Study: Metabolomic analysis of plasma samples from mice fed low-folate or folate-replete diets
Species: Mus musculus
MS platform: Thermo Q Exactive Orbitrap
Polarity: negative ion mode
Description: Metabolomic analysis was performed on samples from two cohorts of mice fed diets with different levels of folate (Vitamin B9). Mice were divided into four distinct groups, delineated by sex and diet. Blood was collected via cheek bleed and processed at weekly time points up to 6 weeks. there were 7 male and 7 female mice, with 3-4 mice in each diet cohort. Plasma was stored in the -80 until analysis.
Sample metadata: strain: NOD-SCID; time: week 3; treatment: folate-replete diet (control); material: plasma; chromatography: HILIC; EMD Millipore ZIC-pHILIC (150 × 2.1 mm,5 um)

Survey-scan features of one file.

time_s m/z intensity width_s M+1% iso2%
647 239.035 9.0e4 11 - -
647 450.949 8.4e4 6 - -
647 335.063 6.3e4 9 - -
647 167.998 5.0e4 6 - -
647 356.899 4.5e4 6 - -
647 256.896 3.7e4 6 - -
647 214.940 3.4e4 5 - -
648 284.948 2.4e5 6 - -
648 330.902 1.7e5 6 15 -
648 261.029 1.3e5 9 - -
648 390.869 1.2e5 5 - -
648 294.881 1.1e5 6 - -
648 372.859 8.5e4 6 - -
648 235.914 8.2e4 8 - -
648 313.891 7.1e4 6 - -
648 302.053 4.5e4 24 - -
648 242.992 4.4e4 5 - -
648 260.893 4.3e4 6 - -
648 325.079 4.0e4 12 - -
648 279.073 3.9e4 8 - -
648 217.047 3.6e4 5 - -
648 372.119 3.3e4 11 - -
649 193.036 3.3e5 22 - -
649 259.014 2.0e5 9 - -
649 298.025 1.5e5 15 - -
649 330.954 1.4e5 7 - -
649 136.950 5.8e4 75 - -
649 374.961 4.6e4 7 - -
649 234.992 4.5e4 8 - -
649 336.994 4.3e4 9 - -
649 375.848 3.5e4 27 - -
649 223.047 3.2e4 9 - -
650 315.880 8.7e4 29 - -
650 288.997 8.0e4 9 - -
650 238.900 6.0e4 29 - -
650 316.035 5.3e4 12 - -
650 176.944 4.7e4 12 - -
650 366.975 4.4e4 7 - -
650 419.012 4.1e4 14 - -
650 326.990 3.2e4 7 - -
652 135.030 4.0e5 22 6 -
652 333.060 2.9e5 11 11 -
652 259.023 2.6e5 15 14 -
652 103.004 2.0e5 11 - -
652 96.960 1.1e5 6 - -
652 358.888 1.1e5 33 - -
652 256.911 9.3e4 25 - -
652 357.000 7.1e4 11 - -
652 167.002 6.6e4 14 - -
652 135.945 6.6e4 12 - -
652 360.877 5.8e4 18 - -
652 406.036 4.6e4 20 - -
652 96.966 3.8e4 8 - -
652 355.090 3.7e4 13 - -
652 176.943 3.6e4 14 - -
652 434.853 3.5e4 33 - -
652 563.284 3.3e4 7 - -
653 198.918 3.4e5 34 - -
653 139.007 3.0e5 17 - -
653 296.870 2.4e5 29 - -
653 412.871 1.0e5 18 - -
653 237.903 9.0e4 25 - -
653 98.974 8.9e4 20 - -
653 196.951 7.2e4 13 - -
653 307.008 6.2e4 12 - -
653 332.892 5.6e4 25 - -
653 336.877 5.3e4 19 - -
653 410.920 5.1e4 7 - -
653 224.024 5.1e4 14 - -
653 436.804 4.6e4 9 - -
653 576.763 3.8e4 11 - -
653 352.891 3.7e4 16 - -
653 548.815 3.5e4 11 - -
653 296.983 3.4e4 9 - -
654 394.847 4.0e5 13 8 6
654 512.824 3.4e5 11 - -
654 158.926 3.2e5 15 - -
654 196.895 8.5e4 15 - -
654 330.881 7.7e4 19 - -
654 378.888 6.7e4 20 - -
654 376.836 5.5e4 13 - -
654 178.941 5.4e4 9 - -
654 256.918 5.0e4 25 - -
654 265.148 4.9e4 15 - -
654 438.855 4.5e4 26 - -
654 574.800 4.4e4 19 - -
654 296.896 4.2e4 25 - -
654 610.804 3.6e4 11 - -
654 554.781 3.4e4 11 - -
655 356.863 2.1e5 33 - -
655 163.025 2.0e5 21 - -
655 534.806 1.9e5 12 - -
655 474.814 1.6e5 13 - -
655 255.913 1.1e5 26 - -
655 458.854 7.2e4 13 - -
655 454.814 6.3e4 12 - -
655 277.034 5.6e4 16 - -
655 632.785 5.4e4 13 - -
655 518.821 5.4e4 15 - -
655 197.013 5.1e4 21 - -
655 504.012 4.6e4 16 - -
655 510.861 4.4e4 12 - -
655 390.901 4.1e4 11 - -
655 285.019 3.4e4 12 - -
655 882.569 3.2e4 51 - -
656 412.884 3.2e5 16 - -
656 454.840 1.6e5 21 - -
656 436.829 1.6e5 19 - -
656 532.844 9.3e4 18 - -
656 630.822 4.7e4 9 - -
656 340.877 4.6e4 41 - -
656 299.016 4.3e4 14 - -
656 316.870 4.0e4 19 - -
656 428.859 3.6e4 13 - -
656 96.995 3.4e4 13 - -
657 434.865 1.9e5 20 - -
657 221.061 1.3e5 12 - -
657 335.880 8.6e4 18 - -
657 96.973 7.0e4 15 - -
657 467.093 6.9e4 13 - -
657 654.767 4.9e4 11 - -
657 450.840 4.8e4 15 - -
657 237.981 4.4e4 11 - -
657 554.826 4.2e4 20 - -
657 432.858 4.1e4 9 - -
657 983.532 3.5e4 19 - -
657 674.743 3.2e4 8 - -
659 105.019 2.9e5 28 - -
659 238.978 1.6e5 11 - -
659 168.991 1.0e5 11 - -
659 871.597 8.8e4 187 - -
659 321.064 5.7e4 8 - -
659 72.993 4.6e4 13 - -
659 177.005 3.8e4 12 - -
659 540.802 3.2e4 26 - -
660 182.997 2.1e5 12 - -
660 496.796 5.1e4 19 - -
660 596.782 3.3e4 26 - -
661 316.955 2.1e5 14 - -
661 254.937 1.2e5 14 - -
661 275.022 1.1e5 8 - -
661 476.822 9.0e4 25 - -
661 232.903 7.7e4 27 - -
661 280.910 7.2e4 35 - -
661 252.974 5.8e4 9 - -
661 318.878 5.3e4 32 - -
661 386.970 5.1e4 7 - -
661 525.994 4.7e4 21 - -
661 230.992 4.3e4 11 - -
662 71.014 1.5e5 13 - -
662 272.948 1.1e5 13 - -
662 394.932 6.2e4 13 - -
662 315.959 5.7e4 11 - -
662 883.540 3.9e4 79 - -
662 176.944 3.8e4 8 - -
662 308.993 3.3e4 7 - -
662 236.874 3.2e4 27 - -
663 80.965 3.0e5 127 - -
663 336.888 2.0e5 34 - -
663 276.896 1.5e5 44 - -
663 116.007 8.5e4 12 - -
663 416.829 4.7e4 32 - -
663 230.913 4.4e4 13 - -
663 401.071 4.0e4 13 - -
665 308.058 2.4e5 52 11 -
665 235.992 1.3e5 18 - -
665 308.100 5.5e4 9 - -
666 314.966 4.0e5 12 11 -
666 846.594 3.4e5 236 - -
666 392.944 1.1e5 13 - -
666 428.018 4.3e4 33 - -
666 289.034 4.0e4 12 - -
667 424.050 1.2e5 20 - -
667 314.113 4.9e4 11 - -
667 352.862 4.5e4 28 - -
668 313.970 8.7e4 16 - -
668 299.094 6.1e4 11 - -
668 316.878 5.7e4 31 - -
668 152.928 5.2e4 67 - -
668 153.093 3.4e4 50 - -
669 374.848 1.9e5 29 - -
669 392.858 1.1e5 14 - -
669 434.815 6.0e4 31 - -
669 358.870 4.0e4 21 - -
670 335.158 8.6e4 11 - -
670 456.847 7.1e4 27 - -
670 238.911 6.1e4 28 - -
670 156.937 6.0e4 37 - -
670 98.398 3.5e4 11 - -
672 857.525 5.7e4 81 - -
672 460.836 3.7e4 24 - -
672 372.972 3.2e4 31 - -
673 307.152 2.7e5 12 - -
673 421.067 1.6e5 18 - -
673 118.952 1.3e5 64 - -
673 175.947 1.1e5 37 - -
673 848.605 9.3e4 230 - -
673 260.911 9.1e4 50 - -
673 405.129 6.1e4 11 - -
673 187.109 6.1e4 12 - -
673 293.136 6.0e4 12 - -
673 216.917 4.1e4 44 - -
673 258.992 4.1e4 11 - -
673 146.010 3.7e4 6 - -
673 214.884 3.4e4 39 - -
673 337.892 3.4e4 37 - -
673 176.952 3.2e4 29 - -
674 217.036 5.3e4 14 - -
674 295.881 4.2e4 27 - -
675 330.903 3.5e5 33 - -
675 294.881 1.9e5 32 - -
675 390.870 1.7e5 32 22 -
675 338.888 1.3e5 45 - -
675 313.891 1.1e5 32 - -
675 396.855 7.5e4 37 - -
675 402.996 6.2e4 11 - -
675 254.921 6.0e4 38 - -
675 219.172 4.7e4 107 - -
675 278.921 4.5e4 56 - -
675 468.847 3.7e4 28 - -
676 235.914 1.3e5 38 - -
676 372.859 1.1e5 20 - -
676 253.924 9.1e4 38 27 -
676 176.944 6.8e4 19 - -
676 161.010 6.3e4 12 - -
676 348.913 6.3e4 33 - -
676 94.983 6.0e4 5 - -
676 314.889 6.0e4 38 - -
676 256.896 5.2e4 61 - -
676 439.098 4.8e4 11 - -
676 298.878 4.8e4 35 - -
676 458.848 4.4e4 19 - -
676 308.155 3.5e4 11 - -
676 486.857 3.2e4 18 - -
677 408.880 8.5e4 31 - -
677 200.944 7.7e4 44 - -
677 261.008 6.3e4 13 - -
677 135.025 5.9e4 6 - -
677 356.899 5.2e4 43 - -
677 205.036 5.2e4 14 - -
677 416.866 4.5e4 33 - -
679 203.104 9.4e4 9 - -
679 236.911 7.6e4 28 - -
679 331.902 4.5e4 33 - -
679 346.949 3.8e4 12 - -
679 229.047 3.7e4 20 - -
680 105.936 1.7e5 210 - -
680 328.938 1.2e5 12 - -
680 196.929 1.2e5 66 - -
680 107.934 9.8e4 210 - -
680 387.970 8.7e4 15 - -
680 220.900 7.6e4 46 - -
680 289.116 6.9e4 11 - -
680 390.955 5.7e4 12 - -
680 261.026 5.3e4 9 - -
680 309.993 4.5e4 14 - -
680 232.131 4.4e4 19 - -
680 326.974 4.1e4 11 - -
680 465.948 3.8e4 12 - -
680 294.084 3.4e4 26 - -
681 75.009 1.5e5 27 - -
681 466.944 1.3e5 14 22 -
681 294.907 6.0e4 35 - -
681 423.023 5.4e4 7 - -
681 136.962 5.3e4 63 - -
681 360.870 4.5e4 59 - -
681 316.982 4.5e4 19 - -
681 192.920 4.4e4 66 - -
682 388.967 3.3e5 15 12 -
682 152.987 3.0e5 9 - -
682 310.989 1.8e5 15 - -
682 228.997 1.1e5 13 - -
682 348.956 5.9e4 13 - -
682 380.870 5.2e4 35 - -
682 238.128 5.0e4 72 - -
683 317.100 6.4e4 12 - -
683 157.012 5.4e4 13 - -
685 239.004 1.1e5 15 - -
685 182.997 9.2e4 13 - -
685 356.100 8.9e4 9 - -
685 158.944 8.7e4 69 - -
685 403.148 5.8e4 12 - -
685 286.014 5.6e4 65 - -
685 274.907 3.6e4 69 - -
686 189.052 1.0e5 15 - -
686 176.021 9.0e4 11 - -
686 260.893 5.9e4 28 - -
686 859.539 3.7e4 85 - -
687 225.008 6.3e4 14 - -
687 104.036 5.4e4 12 - -
687 214.940 4.8e4 71 - -
687 338.074 4.0e4 15 - -
688 847.598 1.7e5 232 - -
688 201.136 9.4e4 15 - -
688 241.981 4.8e4 9 - -
688 98.398 3.9e4 6 - -
688 909.555 3.3e4 36 - -
688 381.204 3.2e4 62 - -
689 165.093 7.4e4 89 - -
689 94.982 6.2e4 11 - -
689 219.136 3.2e4 14 - -
689 187.098 3.2e4 65 - -
689 332.111 3.1e4 8 - -
689 895.596 3.1e4 40 - -
690 179.020 1.0e5 11 - -
690 337.001 3.7e4 11 - -
690 329.125 3.5e4 72 - -
692 259.023 4.0e5 11 6 -
692 523.059 8.6e4 12 - -
692 304.062 5.4e4 11 - -
693 447.064 2.6e5 12 17 -
693 194.906 7.9e4 71 - -
693 132.031 7.3e4 12 - -
693 545.041 6.2e4 12 - -
693 175.036 5.5e4 11 - -
693 567.025 3.6e4 11 - -
693 309.081 3.5e4 26 - -
694 432.093 1.7e5 12 - -
694 306.077 8.4e4 34 - -
694 469.046 7.1e4 13 - -
694 203.057 6.8e4 13 - -
694 450.068 5.8e4 14 48 -
694 154.999 5.3e4 9 - -
694 98.398 4.4e4 27 - -
695 303.084 3.4e5 11 14 -
695 887.567 2.4e5 83 36 14
695 285.074 1.6e5 8 - -
695 554.139 9.8e4 12 34 -
695 246.063 8.8e4 11 - -
695 272.089 3.5e4 7 - -
696 184.986 1.3e5 23 - -
696 158.083 3.2e4 18 - -
696 242.115 3.2e4 8 - -
696 226.943 3.1e4 12 - -
698 275.089 2.4e5 10 12 -
698 858.528 3.5e4 58 - -
699 90.019 9.0e4 19 - -
699 396.867 3.9e4 46 - -
699 367.029 3.5e4 10 - -
699 372.119 3.3e4 11 - -
700 213.986 5.9e4 13 - -
700 390.042 5.4e4 12 - -
700 372.068 3.6e4 8 - -
701 302.148 2.7e5 11 10 -
701 208.935 1.4e5 55 - -
701 296.124 7.2e4 12 - -
701 210.932 5.7e4 58 - -
702 861.557 6.6e4 60 - -
702 849.611 4.5e4 75 - -
702 293.892 3.7e4 39 - -
702 370.870 3.3e4 54 - -
703 351.058 2.0e5 11 18 -
703 125.025 5.3e4 45 - -
705 215.093 3.6e4 75 - -
705 250.948 3.3e4 37 - -
706 271.058 5.2e4 10 - -
706 261.073 3.6e4 10 - -
707 260.126 1.5e5 12 - -
707 118.999 1.4e5 11 - -
707 289.069 7.2e4 11 - -
707 280.904 4.7e4 41 - -
708 330.961 2.7e5 12 12 -
708 251.987 1.5e5 12 - -
708 408.939 8.5e4 12 - -
708 74.994 3.6e4 85 - -
708 268.969 3.4e4 10 - -
708 253.983 3.3e4 13 - -
709 170.992 4.9e4 10 - -
711 146.046 1.4e5 11 - -
711 329.965 6.7e4 12 - -
712 190.036 3.9e4 10 - -
713 134.974 5.6e4 43 - -
714 174.955 1.0e5 43 - -
714 79.957 4.2e4 14 - -
714 156.955 3.8e4 30 - -
715 232.925 3.0e5 48 - -
715 292.892 1.5e5 40 - -
715 310.903 1.0e5 42 - -
715 298.914 7.3e4 38 - -
715 236.922 4.2e4 43 - -
715 222.916 3.6e4 45 - -
717 224.916 7.1e4 64 - -
717 156.944 6.9e4 48 - -
717 194.940 6.6e4 37 - -
717 233.925 5.7e4 35 - -
717 286.913 5.5e4 51 - -
717 277.145 3.2e4 79 - -
718 336.899 1.5e5 55 - -
718 155.947 7.5e4 44 - -
718 221.952 6.2e4 13 - -
718 188.940 6.0e4 32 - -
718 200.969 5.7e4 14 - -
718 220.937 4.7e4 44 - -
718 140.979 4.1e4 45 - -
718 116.929 3.6e4 72 - -
719 237.125 3.5e5 74 - -
719 133.015 2.0e5 20 - -
719 136.008 1.1e5 12 - -
719 122.968 7.8e4 49 - -
719 79.957 4.9e4 12 - -
